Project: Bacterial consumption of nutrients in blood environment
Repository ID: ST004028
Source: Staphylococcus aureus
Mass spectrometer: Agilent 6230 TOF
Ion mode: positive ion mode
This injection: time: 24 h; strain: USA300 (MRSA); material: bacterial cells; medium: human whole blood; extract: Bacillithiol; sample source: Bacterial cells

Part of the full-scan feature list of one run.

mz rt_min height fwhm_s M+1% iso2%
214.652 13.28 1.7e4 13 - -
233.076 13.28 1.6e4 40 - -
779.783 13.28 1.3e4 18 - -
783.495 13.28 7.8e3 33 - -
192.042 13.30 2.9e4 96 - -
215.120 13.30 1.9e4 10 - -
195.159 13.30 1.6e4 9 - -
857.562 13.30 1.2e4 81 - -
952.511 13.30 7.9e3 82 - -
233.070 13.31 1.6e4 9 - -
245.236 13.31 1.4e4 10 - -
328.287 13.31 1.1e4 7 - -
189.060 13.31 1.1e4 48 - -
310.054 13.31 7.7e3 14 - -
395.910 13.33 1.6e4 6 74 -
295.205 13.33 1.3e4 10 - -
216.053 13.33 1.1e4 6 - -
170.073 13.33 9.9e3 22 - -
246.123 13.33 9.7e3 17 - -
265.173 13.33 9.5e3 11 - -
158.079 13.33 7.7e3 18 - -
231.113 13.35 2.6e4 22 - -
246.066 13.35 1.6e4 26 - -
419.941 13.35 1.0e4 5 - -
258.232 13.35 9.0e3 8 - -
952.730 13.35 7.8e3 10 - -
419.585 13.36 1.4e4 9 - -
857.760 13.36 8.3e3 52 - -
297.144 13.36 8.1e3 8 - -
318.510 13.38 1.9e4 9 47 -
293.136 13.38 1.7e4 29 - -
407.281 13.38 1.5e4 10 - -
280.495 13.38 1.2e4 7 - -
213.808 13.38 1.1e4 7 - -
254.110 13.38 9.5e3 9 - -
203.103 13.40 1.0e4 16 - -
203.226 13.41 2.8e4 9 - -
307.103 13.41 1.5e4 27 - -
216.221 13.41 1.3e4 10 - -
857.365 13.41 1.2e4 19 - -
365.172 13.41 1.1e4 16 - -
831.817 13.43 7.9e3 10 - -
375.211 13.45 1.1e4 7 - -
257.132 13.45 1.1e4 130 - -
293.143 13.46 1.5e4 8 - -
328.287 13.46 1.2e4 18 - -
309.137 13.46 9.7e3 12 - -
270.119 13.46 9.1e3 19 - -
394.248 13.46 9.0e3 56 - -
242.237 13.48 2.7e4 7 - -
425.295 13.48 1.3e4 20 - -
738.144 13.48 8.9e3 10 - -
583.804 13.50 3.3e4 10 46 -
451.306 13.50 2.6e4 11 33 -
237.106 13.50 2.3e4 28 - -
585.305 13.50 1.5e4 11 - -
637.331 13.50 1.5e4 9 78 -
417.899 13.50 1.4e4 8 - -
418.239 13.50 9.7e3 8 - -
744.346 13.50 9.6e3 35 - -
765.081 13.51 4.5e4 10 137 -
574.818 13.51 3.5e4 11 - -
583.552 13.51 2.6e4 11 89 -
626.338 13.51 2.3e4 10 69 -
772.407 13.51 1.5e4 10 116 -
780.065 13.51 1.4e4 14 - -
467.256 13.51 1.2e4 12 - -
777.732 13.51 1.2e4 9 131 -
323.296 13.51 1.0e4 9 - -
631.339 13.51 1.0e4 12 - -
467.044 13.51 9.8e3 9 - -
585.056 13.51 9.7e3 8 83 -
467.447 13.51 9.7e3 8 - -
313.678 13.51 9.0e3 6 - -
780.404 13.51 9.0e3 9 - -
313.991 13.51 8.3e3 17 - -
857.663 13.53 1.1e4 76 - -
779.871 13.53 9.6e3 58 - -
785.394 13.53 9.0e3 8 - -
631.095 13.53 8.4e3 10 91 -
952.624 13.53 7.9e3 47 - -
398.235 13.53 7.8e3 11 - -
580.819 13.53 7.7e3 5 94 -
76.038 13.55 1.6e4 45 - -
263.092 13.55 1.3e4 17 - -
205.060 13.55 1.2e4 10 - -
141.092 13.56 3.7e4 6 - -
215.119 13.56 2.0e4 45 - -
196.088 13.56 1.2e4 13 - -
141.035 13.58 1.6e4 7 - -
235.135 13.58 1.4e4 22 - -
429.267 13.58 1.4e4 11 - -
263.176 13.58 8.3e3 12 - -
363.212 13.60 1.3e4 11 - -
279.135 13.60 1.2e4 8 - -
365.175 13.60 1.1e4 12 - -
744.360 13.60 1.0e4 9 - -
246.124 13.60 1.0e4 9 - -
159.002 13.60 8.5e3 10 - -
779.694 13.61 1.5e4 82 - -
421.996 13.61 1.5e4 12 58 -
736.395 13.61 1.5e4 12 89 -
203.100 13.61 9.3e3 19 - -
725.404 13.63 2.6e4 11 76 -
194.162 13.63 2.2e4 18 - -
422.249 13.63 1.3e4 11 - -
285.099 13.63 1.2e4 21 - -
363.462 13.63 1.1e4 9 - -
562.321 13.63 9.7e3 11 - -
285.280 13.65 1.8e4 14 - -
483.944 13.65 1.6e4 12 - -
477.324 13.65 8.1e3 6 - -
322.193 13.66 1.6e4 43 - -
335.299 13.66 1.2e4 12 - -
153.073 13.66 8.5e3 95 - -
461.019 13.68 2.1e4 12 69 -
262.097 13.68 8.7e3 11 - -
461.272 13.70 2.5e4 12 - -
235.113 13.70 1.4e4 5 - -
317.122 13.70 1.3e4 9 - -
614.350 13.70 1.2e4 11 99 -
254.112 13.70 7.9e3 12 - -
756.392 13.71 1.2e4 27 - -
236.093 13.71 1.1e4 16 - -
270.113 13.73 1.2e4 28 - -
147.980 13.75 1.1e4 428 - -
248.095 13.75 1.1e4 18 - -
115.081 13.75 9.4e3 54 - -
238.116 13.75 9.2e3 69 - -
327.129 13.76 1.1e4 21 - -
232.111 13.76 9.9e3 9 - -
76.037 13.78 1.5e4 18 - -
177.088 13.78 1.5e4 29 - -
307.113 13.78 1.3e4 39 - -
249.107 13.80 1.4e4 39 - -
279.141 13.80 1.2e4 10 - -
756.288 13.80 9.5e3 6 - -
191.061 13.80 7.9e3 11 - -
310.212 13.81 1.4e4 19 - -
213.103 13.81 1.0e4 8 - -
263.174 13.81 8.5e3 8 - -
309.139 13.83 1.2e4 24 - -
459.311 13.83 9.4e3 10 - -
263.170 13.83 8.2e3 10 - -
112.553 13.85 1.2e4 37 - -
281.150 13.85 1.1e4 9 - -
459.388 13.85 8.3e3 23 - -
252.986 13.86 1.6e4 109 - -
266.158 13.88 1.2e4 11 - -
268.251 13.88 9.6e3 19 - -
233.080 13.91 1.6e4 46 - -
171.088 13.91 1.3e4 31 - -
272.093 13.91 8.8e3 51 - -
159.007 13.91 8.8e3 15 - -
254.237 13.93 2.8e4 14 - -
132.101 13.93 1.4e4 95 - -
205.061 13.93 1.3e4 27 - -
445.295 13.93 1.1e4 14 - -
193.156 13.93 8.9e3 65 - -
104.060 13.93 8.2e3 25 - -
281.249 13.95 1.2e4 18 - -
365.172 13.95 1.0e4 44 - -
464.523 13.95 9.6e3 11 83 -
170.073 13.95 8.7e3 5 - -
293.144 13.96 1.8e4 33 - -
235.114 13.96 1.3e4 8 - -
257.134 13.96 1.1e4 9 - -
236.100 13.96 1.0e4 9 - -
246.125 13.96 1.0e4 31 - -
464.775 13.98 1.1e4 10 - -
281.143 13.98 1.0e4 38 - -
248.091 14.00 1.2e4 33 - -
222.115 14.00 1.0e4 5 - -
831.917 14.00 9.5e3 110 - -
323.165 14.00 8.1e3 10 - -
228.101 14.01 2.1e4 44 - -
188.057 14.03 9.2e3 24 - -
269.116 14.05 3.4e4 16 - -
203.098 14.05 8.6e3 9 - -
127.033 14.06 3.8e4 67 - -
302.967 14.10 9.7e3 17 - -
831.818 14.11 1.2e4 35 - -
322.193 14.13 1.6e4 46 - -
200.036 14.13 9.4e3 41 - -
262.104 14.13 8.4e3 7 - -
287.093 14.15 1.4e4 161 - -
309.142 14.15 1.0e4 12 - -
279.138 14.16 1.2e4 28 - -
222.113 14.16 1.0e4 36 - -
315.032 14.16 8.2e3 86 - -
149.579 14.16 7.9e3 27 - -
273.088 14.16 7.8e3 10 - -
228.100 14.18 2.1e4 34 - -
247.192 14.18 1.2e4 27 - -
189.058 14.18 1.2e4 18 - -
779.869 14.18 8.4e3 16 - -
84.995 14.20 1.5e4 13 - -
263.092 14.20 1.5e4 49 - -
249.106 14.20 1.4e4 28 - -
779.781 14.20 1.3e4 76 - -
196.091 14.20 1.3e4 59 - -
216.076 14.20 9.6e3 23 - -
151.626 14.20 9.4e3 20 - -
293.151 14.21 1.8e4 8 - -
203.062 14.21 1.6e4 8 - -
309.137 14.23 1.2e4 11 - -
191.062 14.25 7.8e3 21 - -
297.281 14.26 1.2e4 21 - -
232.104 14.26 1.0e4 19 - -
327.128 14.26 9.4e3 4 - -
311.151 14.28 2.1e4 158 - -
250.107 14.30 1.0e4 44 - -
295.159 14.31 2.6e4 14 - -
228.198 14.31 9.5e3 142 - -
249.108 14.33 1.5e4 6 - -
857.660 14.33 8.4e3 16 - -
223.098 14.35 1.7e4 13 - -
225.209 14.35 1.2e4 15 - -
246.069 14.36 1.5e4 24 - -
189.060 14.36 1.0e4 31 - -
159.002 14.36 8.7e3 16 - -
295.206 14.40 1.7e4 24 - -
203.059 14.40 1.5e4 8 - -
205.059 14.40 1.3e4 26 - -
281.148 14.40 1.1e4 32 - -
307.264 14.43 1.5e4 23 - -
309.142 14.43 1.3e4 62 - -
779.604 14.43 1.3e4 11 - -
290.234 14.43 8.8e3 15 - -
351.185 14.43 8.7e3 9 - -
407.893 14.43 8.4e3 11 - -
407.723 14.45 9.9e3 12 - -
104.059 14.45 8.1e3 49 - -
269.115 14.46 3.8e4 19 - -
831.819 14.46 1.0e4 24 - -
488.869 14.46 9.7e3 12 - -
489.062 14.48 1.1e4 15 - -
857.561 14.51 1.2e4 56 - -
246.123 14.51 9.6e3 16 - -
76.039 14.55 1.7e4 45 - -
161.131 14.55 1.5e4 86 - -
112.553 14.58 1.4e4 31 - -
272.091 14.58 7.8e3 5 - -
266.156 14.60 1.3e4 37 - -
248.094 14.60 1.2e4 6 - -
188.059 14.60 9.6e3 34 - -
216.079 14.60 9.0e3 19 - -
221.111 14.61 3.3e4 9 - -
223.094 14.61 1.7e4 22 - -
213.103 14.61 1.1e4 10 - -
302.972 14.61 8.8e3 21 - -
323.046 14.61 7.7e3 50 - -
249.109 14.63 1.6e4 44 - -
205.061 14.63 1.5e4 51 - -
200.037 14.63 1.0e4 8 - -
251.176 14.63 9.1e3 8 - -
84.995 14.65 1.5e4 20 - -
297.150 14.65 9.2e3 14 - -
327.132 14.68 1.2e4 9 - -
222.115 14.68 1.0e4 5 - -
831.811 14.68 8.2e3 6 - -
323.161 14.68 8.1e3 12 - -
265.176 14.70 1.3e4 122 - -
249.105 14.70 1.3e4 9 - -
277.147 14.70 9.7e3 11 - -
232.106 14.70 9.5e3 13 - -
159.002 14.70 9.3e3 10 - -
997.418 14.70 7.8e3 634 - -
293.149 14.71 1.8e4 19 - -
264.215 14.75 1.4e4 15 - -
285.103 14.75 1.2e4 43 - -
857.461 14.75 1.1e4 22 - -
302.969 14.75 8.7e3 15 - -
134.084 14.76 2.0e4 116 - -
192.048 14.76 1.7e4 8 - -
266.151 14.76 1.2e4 10 - -
779.868 14.78 8.2e3 34 - -
235.120 14.80 1.5e4 11 - -
264.221 14.80 1.5e4 9 - -
221.117 14.81 3.3e4 52 - -
192.045 14.81 2.0e4 14 - -
182.095 14.81 1.7e4 6 - -
263.093 14.81 1.5e4 39 - -
313.995 14.81 9.0e3 6 - -
172.086 14.81 8.7e3 18 - -
310.058 14.81 8.2e3 92 - -
249.105 14.83 1.5e4 33 - -
263.168 14.83 1.0e4 18 - -
252.022 14.85 1.1e4 37 - -
351.179 14.85 8.4e3 9 - -
219.059 14.85 8.2e3 32 - -
200.034 14.86 9.1e3 14 - -
273.099 14.86 8.1e3 8 - -
178.125 14.88 3.3e4 165 - -
196.093 14.88 1.4e4 18 - -
271.111 14.90 1.9e4 129 - -
216.077 14.90 8.9e3 15 - -
291.113 14.90 8.2e3 30 - -
266.154 14.91 1.3e4 48 - -
250.107 14.91 1.0e4 24 - -
232.105 14.91 9.6e3 39 - -
574.712 14.91 8.3e3 16 - -
238.117 14.93 1.0e4 48 - -
410.799 14.93 9.0e3 11 - -
127.069 14.95 2.9e4 128 - -
478.931 14.95 1.3e4 20 69 -
479.095 14.95 1.2e4 16 - -
574.514 14.95 9.6e3 17 - -
182.093 14.96 1.6e4 9 - -
223.094 14.96 1.5e4 9 - -
717.884 14.96 8.7e3 19 - -
179.159 14.98 1.5e4 41 - -
279.145 14.98 1.5e4 26 - -
327.128 14.98 1.1e4 45 - -
158.999 14.98 8.7e3 7 - -
323.164 14.98 7.9e3 5 - -
302.972 15.00 8.8e3 18 - -
192.049 15.01 1.7e4 21 - -
297.145 15.01 8.5e3 17 - -
857.664 15.01 8.1e3 39 - -
175.028 15.03 1.4e4 8 - -
263.170 15.03 9.5e3 11 - -
315.029 15.03 8.0e3 11 - -
269.114 15.05 3.5e4 11 - -
171.090 15.05 1.4e4 49 - -
779.785 15.05 9.3e3 21 - -
250.182 15.08 3.2e4 125 - -
193.088 15.08 2.0e4 54 - -
132.100 15.08 1.5e4 55 - -
200.026 15.08 8.8e3 6 - -
280.171 15.10 7.9e3 31 - -
285.106 15.11 1.2e4 44 - -
262.101 15.13 1.0e4 110 - -
182.112 15.15 1.5e4 5 - -
76.034 15.16 1.8e4 12 - -
235.117 15.16 1.5e4 9 - -
279.147 15.16 1.3e4 25 - -
112.553 15.20 1.3e4 22 - -
277.141 15.20 1.0e4 19 - -
254.110 15.20 8.4e3 11 - -
213.146 15.21 9.3e3 149 - -
952.390 15.25 9.3e3 430 - -
191.062 15.26 8.9e3 40 - -
383.153 15.28 2.3e4 87 - -
249.185 15.28 1.4e4 101 - -
127.033 15.30 4.0e4 56 - -
203.060 15.31 1.5e4 10 - -
236.092 15.33 1.0e4 23 - -
251.122 15.36 2.3e4 30 - -
283.108 15.36 1.4e4 8 - -
235.116 15.36 1.4e4 9 - -
172.031 15.36 1.2e4 137 - -
270.112 15.36 1.0e4 29 - -
756.402 15.36 8.8e3 6 - -
779.778 15.36 7.8e3 21 - -
278.213 15.38 1.7e4 64 - -
307.124 15.38 1.1e4 8 - -
216.078 15.38 9.3e3 10 - -
297.155 15.38 9.2e3 10 - -
273.169 15.38 7.8e3 79 - -
295.159 15.40 2.9e4 59 - -
263.170 15.40 9.8e3 20 - -
295.154 15.41 2.7e4 147 - -
281.155 15.41 1.4e4 52 - -
213.104 15.41 1.1e4 8 - -
237.111 15.45 2.5e4 114 - -
351.185 15.45 9.0e3 16 - -
293.145 15.46 2.1e4 82 - -
295.205 15.46 1.6e4 23 - -
250.107 15.46 1.0e4 21 - -
263.093 15.48 1.5e4 24 - -
262.102 15.48 1.1e4 15 - -
309.140 15.48 1.1e4 16 - -
172.089 15.48 8.5e3 10 - -
158.082 15.50 9.7e3 131 - -
272.094 15.50 9.2e3 46 - -
171.089 15.51 1.4e4 23 - -
233.083 15.51 1.3e4 31 - -
112.549 15.51 1.3e4 6 - -
205.061 15.53 1.4e4 7 - -
285.102 15.53 1.1e4 22 - -
215.119 15.55 2.1e4 84 - -
238.115 15.55 1.0e4 29 - -
151.127 15.55 7.7e3 57 - -
210.104 15.58 2.0e4 35 - -
143.065 15.60 5.1e4 161 - -
115.082 15.60 1.1e4 87 - -
173.032 15.61 3.6e4 233 - -
219.059 15.63 9.0e3 44 - -
198.115 15.65 1.5e4 119 - -
192.051 15.65 1.5e4 31 - -
233.079 15.65 1.5e4 6 - -
236.096 15.65 1.2e4 11 - -
104.058 15.65 9.6e3 35 - -
315.029 15.66 1.3e4 81 - -
307.112 15.66 1.2e4 6 - -
170.074 15.66 1.2e4 49 - -
237.108 15.68 2.0e4 7 - -
172.031 15.68 1.6e4 232 - -
112.552 15.68 1.6e4 50 - -
